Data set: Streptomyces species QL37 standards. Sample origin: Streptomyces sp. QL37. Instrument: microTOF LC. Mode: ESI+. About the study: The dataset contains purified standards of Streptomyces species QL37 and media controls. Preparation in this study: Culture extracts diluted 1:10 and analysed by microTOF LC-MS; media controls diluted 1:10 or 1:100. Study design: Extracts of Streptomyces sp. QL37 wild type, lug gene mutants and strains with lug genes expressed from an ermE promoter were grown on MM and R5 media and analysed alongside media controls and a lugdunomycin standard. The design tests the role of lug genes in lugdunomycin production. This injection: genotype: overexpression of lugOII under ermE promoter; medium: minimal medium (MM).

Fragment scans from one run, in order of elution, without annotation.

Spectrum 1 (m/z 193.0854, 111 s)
peakList = [(91.0504, 100), (138.0620, 13), (92.0551, 12), (110.0691, 8), (107.0505, 6), (118.0726, 4)]

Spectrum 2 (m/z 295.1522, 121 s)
peakList = [(295.1511, 100), (173.0164, 21), (133.0976, 21), (191.0182, 19), (109.0600, 18), (123.1097, 18), (153.0594, 16), (190.0011, 15), (95.0805, 14), (117.0647, 13), (213.0588, 13), (145.0496, 12), (159.1211, 11), (185.0782, 11), (112.9882, 10), (129.0678, 10), (269.1495, 10), (116.0460, 9)]

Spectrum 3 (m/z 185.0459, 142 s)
peakList = [(92.9935, 100), (153.0183, 60), (120.9903, 48), (139.0003, 15), (95.0105, 10), (125.0214, 8), (154.0188, 5), (94.0008, 5), (97.0248, 5), (110.0027, 3), (85.0235, 3)]

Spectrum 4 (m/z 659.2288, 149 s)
peakList = [(279.1032, 100), (321.1142, 91), (263.0718, 82), (322.1185, 44), (278.0962, 31), (264.0762, 27), (323.1310, 26), (280.1040, 21), (261.0918, 21), (303.1070, 20), (319.0949, 16), (237.0903, 14), (304.1087, 13), (325.1845, 13), (260.0831, 12), (291.1001, 11), (305.1187, 11), (324.1358, 10)]

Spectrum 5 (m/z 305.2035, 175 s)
peakList = [(305.2025, 100), (105.0696, 22), (287.1162, 12), (288.0886, 11), (303.1108, 8), (203.0895, 8), (232.0859, 8), (265.0810, 8), (249.0943, 8), (201.1454, 8), (258.1135, 8), (290.1151, 7), (91.0475, 6), (246.1265, 6), (272.0919, 6), (274.0922, 6), (212.0324, 6), (289.1085, 6)]

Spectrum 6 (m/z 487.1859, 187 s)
peakList = [(337.1137, 100), (336.1254, 78), (354.1341, 55), (134.0586, 34), (469.1638, 26), (305.1037, 23), (318.1136, 19), (265.1064, 18), (253.0865, 16), (355.1321, 16), (338.1136, 15), (291.0961, 15), (470.1735, 14), (277.0807, 14), (293.1043, 13), (267.1018, 11), (321.1091, 11), (411.1152, 11)]

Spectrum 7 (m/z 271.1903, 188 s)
peakList = [(271.1900, 100), (127.0642, 13), (95.0803, 11), (159.1103, 11), (107.0809, 9), (201.0047, 9), (147.0598, 8), (135.1092, 8), (91.0627, 6), (109.0941, 6), (125.0605, 6)]

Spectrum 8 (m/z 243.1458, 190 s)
peakList = [(214.1111, 100), (113.0569, 59), (243.1465, 43), (213.1054, 26), (215.1161, 15), (185.1122, 13), (95.0800, 13), (136.0562, 9), (114.0676, 8), (187.0863, 8), (175.0214, 7), (199.0858, 7), (159.0985, 6), (178.0275, 6), (198.0429, 5), (216.1156, 5), (131.0671, 5), (91.0592, 5)]

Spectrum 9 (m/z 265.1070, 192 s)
peakList = [(265.1056, 100), (189.0366, 16), (232.0860, 16), (259.0673, 15), (207.0520, 14), (206.0463, 13), (98.9767, 12), (199.0370, 11), (245.1150, 10), (163.0091, 10), (198.0413, 10), (233.1115, 10), (191.0599, 10), (185.0374, 9), (194.0543, 9), (111.0372, 9), (109.0847, 8), (176.0267, 8)]

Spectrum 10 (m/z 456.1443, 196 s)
peakList = [(438.1596, 100), (423.1135, 50), (287.1047, 42), (291.0992, 39), (420.1582, 39), (439.1615, 39), (367.1342, 25), (406.0964, 23), (395.1297, 20), (303.1013, 18), (305.1184, 18), (385.1460, 17), (377.1232, 16), (336.1222, 15), (290.0989, 14), (424.1154, 13), (393.1148, 13), (349.1243, 13)]

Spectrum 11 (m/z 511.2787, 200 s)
peakList = [(251.1803, 100), (420.2177, 62), (392.2227, 56), (279.1736, 46), (357.1109, 43), (333.1118, 34), (402.2038, 31), (252.1872, 31), (374.2134, 27), (329.1202, 27), (321.1776, 26), (384.1977, 25), (421.2199, 24), (211.1492, 21), (446.2313, 21), (493.2625, 20), (403.2082, 18), (291.1016, 17)]

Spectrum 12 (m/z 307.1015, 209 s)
peakList = [(264.0797, 100), (307.0978, 63), (274.0965, 22), (265.0911, 19), (292.1250, 11), (153.0515, 9), (287.1102, 9), (184.0391, 8), (261.0894, 8), (108.0886, 8), (262.0985, 8), (275.0891, 8), (257.0858, 7), (155.0846, 7), (209.1063, 7), (197.0490, 6), (288.1170, 6), (293.1273, 5)]

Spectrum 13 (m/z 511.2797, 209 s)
peakList = [(251.1782, 100), (420.2180, 70), (374.2126, 56), (337.1066, 56), (291.1065, 47), (392.2245, 43), (492.1071, 42), (279.0949, 34), (421.2278, 34), (446.2365, 33), (458.2267, 32), (493.2771, 28), (393.2392, 27), (249.1611, 27), (209.1324, 25), (267.1766, 25), (384.1928, 25), (279.1660, 24)]

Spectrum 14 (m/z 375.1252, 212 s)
peakList = [(291.1031, 100), (292.1050, 24), (109.0998, 21), (342.0949, 17), (326.0905, 10), (309.0767, 10), (298.1060, 9), (276.0776, 8), (340.1079, 8), (203.0325, 8), (325.0890, 7), (330.0969, 6), (341.0733, 6), (313.1174, 6), (329.0895, 6), (311.1127, 6), (315.0907, 5), (314.1013, 5)]

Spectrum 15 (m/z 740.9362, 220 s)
peakList = [(326.2094, 100), (257.1253, 97), (425.2783, 73), (227.1405, 66), (298.2149, 50), (255.1117, 33), (524.3490, 26), (426.2814, 24), (327.2129, 23), (258.1323, 16), (587.2930, 13), (418.2046, 12), (299.2218, 10), (525.3464, 9), (637.4250, 9), (383.2639, 9), (482.3295, 8), (321.1188, 8)]

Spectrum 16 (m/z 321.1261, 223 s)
peakList = [(291.1035, 100), (248.0851, 41), (292.1053, 34), (305.1174, 32), (276.0806, 30), (281.1209, 28), (290.0982, 26), (277.1174, 25), (303.1065, 21), (262.1006, 21), (293.1185, 19), (275.0809, 18), (259.0836, 14), (263.1038, 13), (260.0905, 11), (224.0826, 11), (279.1089, 10), (304.0996, 9)]

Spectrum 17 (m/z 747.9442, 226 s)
peakList = [(257.1266, 100), (326.2094, 58), (425.2777, 43), (227.1407, 30), (298.2138, 28), (524.3458, 16), (426.2794, 12), (327.2126, 11), (258.1289, 11), (587.2965, 9), (637.4302, 8), (418.2079, 7), (383.2659, 6), (299.2184, 6), (525.3479, 5), (284.1975, 4), (157.1343, 4), (496.3486, 4)]

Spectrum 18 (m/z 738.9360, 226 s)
peakList = [(257.1256, 100), (425.2769, 36), (326.2090, 32), (340.2249, 26), (227.1418, 25), (298.2146, 21), (258.1267, 16), (439.2928, 16), (241.1559, 12), (327.2085, 10), (524.3441, 9), (312.2264, 9), (426.2765, 8), (637.4314, 8), (538.3538, 7), (584.3152, 6), (299.2203, 6), (556.3302, 6)]

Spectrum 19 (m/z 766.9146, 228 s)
peakList = [(766.9159, 100), (241.1549, 8), (227.1413, 5), (765.4056, 5), (343.0931, 5), (764.9040, 5), (298.2120, 4), (326.2103, 4), (312.2369, 4), (764.4126, 4), (425.2847, 4), (763.9161, 4), (694.8806, 4), (696.8770, 4), (735.9247, 4), (291.1117, 3), (242.1513, 3), (340.2220, 3)]

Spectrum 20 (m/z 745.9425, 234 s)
peakList = [(257.1247, 100), (340.2250, 67), (439.2880, 47), (241.1548, 37), (312.2313, 28), (538.3608, 24), (440.2927, 14), (584.3154, 11), (341.2245, 11), (298.2119, 11), (258.1288, 11), (651.4479, 10), (326.2047, 9), (556.3217, 8), (539.3645, 6), (313.2352, 6), (242.1586, 6), (397.2838, 6)]

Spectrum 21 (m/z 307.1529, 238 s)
peakList = [(307.1534, 100), (305.1220, 18), (262.0963, 15), (289.1158, 15), (267.0620, 12), (274.0927, 10), (243.0721, 9), (260.1035, 9), (256.0941, 9), (287.1074, 8), (278.1208, 8), (261.2201, 8), (255.1066, 7), (261.0747, 7), (246.1020, 6), (264.1028, 6), (290.0997, 6), (272.0768, 6)]

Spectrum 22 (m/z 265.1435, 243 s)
peakList = [(181.0661, 100), (199.0764, 49), (250.0614, 36), (182.0704, 32), (198.0624, 22), (169.0716, 22), (237.0975, 20), (222.0687, 17), (225.0504, 15), (223.0750, 15), (200.0797, 13), (152.0566, 12), (209.0967, 11), (185.0653, 10), (238.0919, 9), (109.0251, 9), (238.2232, 8), (219.0846, 8)]

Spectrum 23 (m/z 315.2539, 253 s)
peakList = [(304.0746, 100), (276.0767, 23), (273.0930, 16), (291.1036, 14), (301.0914, 11), (248.0841, 6), (275.0736, 6), (287.0739, 6), (245.0963, 5), (289.0802, 5), (261.0869, 5), (247.0793, 4), (259.0774, 4), (303.0675, 4), (272.0820, 4), (258.0636, 4), (274.0991, 4), (286.0695, 3)]

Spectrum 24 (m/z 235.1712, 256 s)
peakList = [(235.1728, 100), (179.1037, 29), (180.1108, 7), (219.1395, 5), (163.0786, 3), (107.0488, 3), (123.0403, 3), (135.0754, 2)]

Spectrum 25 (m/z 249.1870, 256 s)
peakList = [(249.1867, 100), (193.1228, 63), (137.0577, 25), (194.1244, 12), (175.1110, 4), (159.0795, 3), (138.0610, 2), (177.0938, 2)]

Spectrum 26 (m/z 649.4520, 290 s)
peakList = [(649.4501, 100), (321.2427, 34), (351.2469, 6), (291.1019, 5), (322.2393, 4), (635.1598, 4), (352.2585, 3), (620.1234, 3), (303.1053, 3), (304.1197, 3), (348.0784, 3), (348.2449, 3), (105.0650, 2), (317.0870, 2), (390.1715, 2), (623.3254, 2), (347.0829, 2), (292.1035, 2)]

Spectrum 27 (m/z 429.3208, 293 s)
peakList = [(429.3206, 100), (324.3259, 19), (325.3279, 5), (426.2234, 2), (369.1319, 2), (427.3194, 1), (326.3328, 1), (426.3922, 1), (259.1765, 1), (285.0728, 1), (427.2149, 1), (307.1459, 1), (311.2985, 1), (291.0963, 1), (125.0894, 1), (112.0200, 1), (190.1149, 1), (310.1384, 1)]

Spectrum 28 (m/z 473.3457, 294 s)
peakList = [(473.3450, 100), (291.0988, 21), (265.1162, 4), (253.0953, 4), (143.0871, 4), (317.1901, 3), (457.2173, 3), (141.0588, 3), (99.0362, 3), (293.1102, 3), (471.2955, 3), (275.1182, 3), (453.3415, 2), (311.2435, 2), (349.1267, 2), (460.4335, 2), (470.2929, 2), (292.1089, 2)]

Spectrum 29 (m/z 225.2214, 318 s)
peakList = [(95.0814, 100), (109.0996, 18), (93.0672, 11), (123.1202, 8), (110.1056, 7), (91.0513, 7), (96.0861, 7), (96.9331, 6), (132.9624, 5), (103.0434, 4)]

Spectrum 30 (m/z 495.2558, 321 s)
peakList = [(413.3233, 100), (253.1855, 30), (414.3202, 24), (289.0836, 24), (493.3198, 23), (290.0985, 20), (439.2004, 19), (459.2625, 18), (136.0737, 15), (383.1296, 14), (251.1771, 13), (477.2668, 12), (140.0721, 12), (303.1164, 11), (291.0964, 11), (478.2717, 11), (257.1331, 10), (183.0756, 10)]

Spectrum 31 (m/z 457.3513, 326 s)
peakList = [(457.3511, 100), (455.3224, 8), (455.4456, 7), (408.2916, 4), (454.3519, 4), (441.3050, 4), (273.0250, 4), (256.2621, 3)]

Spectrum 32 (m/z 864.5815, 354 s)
peakList = [(864.5822, 100), (366.1350, 51), (337.1110, 28), (354.1351, 17), (367.1395, 13), (318.1128, 12), (319.1011, 11), (336.1248, 10), (291.1032, 7), (396.1440, 6), (338.1130, 5), (355.1378, 5), (846.5714, 3), (253.0867, 3), (847.5735, 3), (348.1218, 2), (252.0797, 2), (394.1640, 2)]

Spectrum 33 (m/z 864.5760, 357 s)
peakList = [(864.5808, 100), (366.1345, 39), (337.1084, 27), (354.1351, 17), (318.1138, 12), (336.1248, 10), (367.1358, 9), (319.1013, 8), (396.1457, 6), (846.5676, 6), (338.1144, 5), (355.1363, 5), (291.1051, 4), (252.0843, 3), (253.0845, 3), (847.5706, 2), (348.1224, 2), (397.1512, 2)]

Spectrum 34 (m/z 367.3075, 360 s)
peakList = [(367.3040, 100), (365.2907, 23), (109.1014, 15), (121.0985, 14), (95.0809, 13), (111.1119, 12), (317.3156, 8), (123.1122, 7), (136.1218, 7), (135.1168, 7), (91.0472, 7), (97.0985, 7), (159.1267, 7), (349.3139, 6), (149.1266, 6), (315.3080, 6), (183.1840, 6), (348.0576, 5)]

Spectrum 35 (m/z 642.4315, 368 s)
peakList = [(642.4293, 100), (640.3956, 4), (640.9193, 2), (134.0586, 2), (377.2029, 1), (133.0839, 1), (421.2510, 1), (321.1214, 1), (433.2560, 1), (144.0750, 1), (126.0894, 1), (511.2971, 1), (639.3635, 1), (153.0535, 1), (613.3412, 1), (267.1723, 1), (281.1820, 1), (177.1118, 1)]

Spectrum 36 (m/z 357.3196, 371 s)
peakList = [(357.3222, 100), (355.3017, 37), (203.1483, 12), (97.0967, 10), (123.1199, 9), (291.1088, 8), (354.2922, 8), (301.2543, 7), (109.1003, 7), (231.1795, 7), (307.1346, 7), (275.2057, 7), (105.0816, 7), (101.0460, 5), (312.3138, 5), (295.0964, 4), (105.0328, 4), (277.0883, 4)]

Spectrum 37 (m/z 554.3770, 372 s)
peakList = [(554.3774, 100), (511.2865, 11), (551.4970, 7), (313.2747, 5), (512.2895, 4), (552.4818, 4), (303.1104, 3), (537.4282, 3), (283.2290, 3), (519.4519, 3), (149.1375, 3), (211.1516, 2), (369.3247, 2), (372.3384, 2), (375.3653, 2), (311.2519, 2), (445.2096, 2)]

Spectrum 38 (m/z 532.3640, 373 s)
peakList = [(532.3616, 100), (291.1027, 28), (515.2535, 21), (377.2012, 16), (512.4632, 15), (433.2467, 14), (491.3672, 14), (489.3011, 12), (227.0527, 11), (321.1172, 11), (292.1073, 11), (279.0959, 10), (529.4209, 9), (121.1055, 9), (320.0975, 9), (318.1311, 8), (109.1009, 8), (283.1926, 8)]

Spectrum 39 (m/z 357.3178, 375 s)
peakList = [(357.3190, 100), (355.3075, 15), (297.1532, 7), (163.0336, 6), (319.1110, 6), (354.3075, 5), (339.3056, 4), (134.0602, 4), (305.3241, 4), (231.1799, 4)]

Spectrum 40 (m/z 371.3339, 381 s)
peakList = [(371.3335, 100), (369.3212, 51), (259.2076, 7), (273.2237, 6), (245.1906, 6), (95.0846, 6), (107.0770, 5), (109.1001, 5), (368.4104, 4), (231.1789, 4), (350.3215, 4), (119.0756, 4), (291.0794, 3), (369.1526, 3), (285.2323, 3), (319.3449, 3), (111.1118, 3)]

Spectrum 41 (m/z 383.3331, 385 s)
peakList = [(383.3314, 100), (381.3148, 36), (109.1003, 15), (97.0983, 13), (95.0847, 13), (105.0291, 10), (231.1752, 10), (331.3329, 9), (135.1122, 7), (367.3329, 6), (245.1880, 6), (380.3757, 5), (170.1819, 5), (273.2395, 5), (271.2088, 5), (123.1187, 5), (259.2073, 5), (340.3400, 4)]

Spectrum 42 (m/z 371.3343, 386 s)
peakList = [(371.3353, 100), (368.3828, 27), (369.3280, 23), (284.3002, 9), (259.2072, 8), (273.2216, 8), (353.3289, 7), (245.1921, 5), (231.1761, 4), (95.0783, 4), (119.0548, 4), (200.2031, 4), (269.2328, 4), (287.2616, 4)]

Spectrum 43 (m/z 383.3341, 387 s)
peakList = [(383.3333, 100), (381.3227, 65), (367.3407, 20), (137.1281, 17), (95.0823, 14), (380.3130, 10), (333.3460, 9), (175.1482, 9), (121.1012, 8), (123.1152, 8), (231.1782, 8), (287.2453, 8), (109.1050, 7), (342.1814, 7), (93.0679, 6), (259.2321, 6), (97.0885, 5), (285.2124, 5)]

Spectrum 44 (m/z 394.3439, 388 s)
peakList = [(394.3453, 100), (134.0986, 13), (109.1023, 4), (121.0913, 2), (323.2621, 2), (322.2579, 2), (345.3426, 2), (135.1094, 2), (119.0827, 2), (97.0984, 2), (191.1795, 2), (343.3335, 2), (391.3059, 2), (149.1253, 1), (392.3447, 1), (261.2516, 1), (107.0911, 1)]

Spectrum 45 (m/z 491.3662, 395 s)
peakList = [(491.3684, 100), (447.3640, 13), (449.3828, 10), (448.3558, 10), (445.3551, 7), (489.3563, 5), (488.3821, 4)]

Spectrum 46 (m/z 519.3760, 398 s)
peakList = [(517.3737, 100), (516.3593, 66), (499.2550, 49), (500.2699, 31), (483.3533, 15), (441.8431, 14), (515.3508, 12), (487.3743, 11), (124.0812, 10), (267.0892, 10)]

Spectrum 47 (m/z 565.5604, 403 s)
peakList = [(310.3103, 100), (282.2808, 97), (311.3158, 29), (299.3065, 21), (327.3384, 20), (309.3242, 17), (283.2828, 16), (281.2954, 15), (284.2963, 6), (328.3437, 6), (300.3105, 5), (312.3107, 4), (293.1685, 3)]

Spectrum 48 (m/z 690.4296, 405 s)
peakList = [(495.2604, 100), (551.3289, 58), (439.2023, 54), (383.1374, 34), (496.2711, 30), (440.2032, 25), (497.2764, 20), (541.4613, 18), (552.3264, 16), (686.4991, 15), (608.4197, 13), (533.3741, 12), (687.5461, 12), (553.3542, 12), (607.3853, 12), (629.4542, 11), (316.0887, 11), (433.2890, 11)]

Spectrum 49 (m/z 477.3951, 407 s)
peakList = [(477.3953, 100), (225.1111, 33), (435.3676, 10), (433.3470, 7), (475.3126, 7), (107.0835, 6), (474.3423, 5), (436.3711, 5), (97.0877, 4), (435.2323, 4), (429.2967, 4), (226.1318, 4), (434.3666, 4), (475.1441, 4), (473.3025, 4), (209.0886, 3)]

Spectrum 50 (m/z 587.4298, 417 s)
peakList = [(585.4498, 100), (485.3563, 18), (216.0997, 13), (529.3951, 10), (405.2938, 9), (528.4052, 8), (165.0948, 7), (487.3812, 7), (488.3727, 6), (486.3518, 6), (559.4257, 5), (530.3908, 4), (490.3676, 4), (455.3144, 3)]

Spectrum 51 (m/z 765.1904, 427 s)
peakList = [(765.1876, 100), (102.1246, 30), (762.4935, 21), (101.0666, 18), (762.0002, 14), (762.2665, 14), (762.7415, 14), (663.4539, 10), (607.4199, 8), (664.4554, 8), (408.9602, 8), (180.1086, 7), (267.1866, 7), (763.0204, 6), (671.4366, 5)]

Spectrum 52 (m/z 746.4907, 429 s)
peakList = [(495.2624, 100), (551.3286, 58), (496.2693, 31), (607.3878, 29), (439.2032, 26), (552.3289, 24), (608.3931, 14), (383.1401, 8), (440.2079, 6), (497.2688, 5), (553.3356, 5), (663.4501, 5), (327.0829, 4), (384.1421, 3)]

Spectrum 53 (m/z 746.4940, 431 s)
peakList = [(495.2639, 100), (551.3285, 61), (496.2702, 34), (607.3928, 31), (439.2026, 31), (552.3309, 28), (608.3948, 13), (383.1428, 12), (440.2043, 7), (497.2708, 5), (663.4557, 5), (327.0772, 5), (553.3268, 4)]

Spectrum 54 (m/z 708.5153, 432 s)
peakList = [(495.2626, 100), (551.3290, 85), (607.3894, 54), (552.3310, 40), (496.2683, 37), (439.2042, 26), (608.3915, 18), (383.1357, 11), (663.4595, 10), (497.2664, 7), (440.2102, 6), (664.4560, 5), (553.3387, 5), (327.0802, 4), (704.9670, 4), (609.3943, 4), (307.1200, 4), (384.1386, 3)]

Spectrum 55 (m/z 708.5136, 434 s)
peakList = [(495.2629, 100), (551.3301, 72), (607.3887, 50), (439.2043, 35), (496.2684, 34), (552.3279, 30), (663.4473, 19), (608.4011, 17), (497.2567, 9), (704.9670, 8), (553.3421, 8), (681.4926, 7), (327.0587, 7), (704.2181, 6), (307.1044, 6), (609.4008, 6), (383.1291, 6), (440.1983, 5)]

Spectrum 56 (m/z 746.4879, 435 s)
peakList = [(495.2625, 100), (551.3316, 57), (496.2672, 42), (607.3928, 32), (439.2013, 32), (552.3323, 24), (608.4001, 18), (663.4537, 10), (440.1988, 8), (703.7076, 7), (383.1425, 6), (743.9854, 6), (251.0474, 5), (553.3233, 5), (677.4490, 5), (609.3922, 5), (703.9741, 4), (518.3453, 4)]

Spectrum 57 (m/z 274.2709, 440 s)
peakList = [(256.2637, 100), (257.2608, 74), (230.2462, 44), (254.2411, 39), (212.2375, 25)]

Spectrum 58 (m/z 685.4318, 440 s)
peakList = [(685.4288, 100), (681.9584, 13), (682.1990, 6), (681.6979, 3), (682.4586, 3), (682.7260, 3), (441.4081, 2), (453.2878, 2), (380.2363, 2), (528.6868, 2), (496.3211, 2), (438.3110, 2), (641.8979, 2), (683.4886, 2), (399.7561, 2), (470.6567, 2), (491.3224, 2), (556.9116, 2)]

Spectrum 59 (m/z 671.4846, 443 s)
peakList = [(511.3766, 100), (512.3806, 30), (257.1533, 28), (671.4928, 23), (669.4302, 22), (669.9347, 19), (567.4348, 13), (483.3770, 12), (517.4547, 11), (510.3506, 9), (611.4500, 9), (559.3513, 9), (568.4406, 8), (499.3703, 8), (513.3902, 8), (518.4607, 7), (656.1897, 7), (500.3661, 6)]

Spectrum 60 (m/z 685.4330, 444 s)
peakList = [(685.4347, 100), (681.9603, 34), (681.7109, 19), (682.4531, 13), (682.1990, 12), (682.6999, 8), (682.9590, 6), (683.4505, 4), (615.5051, 4), (668.7715, 4), (491.3312, 3), (667.5331, 3), (603.4164, 3), (683.8531, 3), (233.0176, 3), (579.4276, 3), (420.3497, 3), (616.4941, 2)]
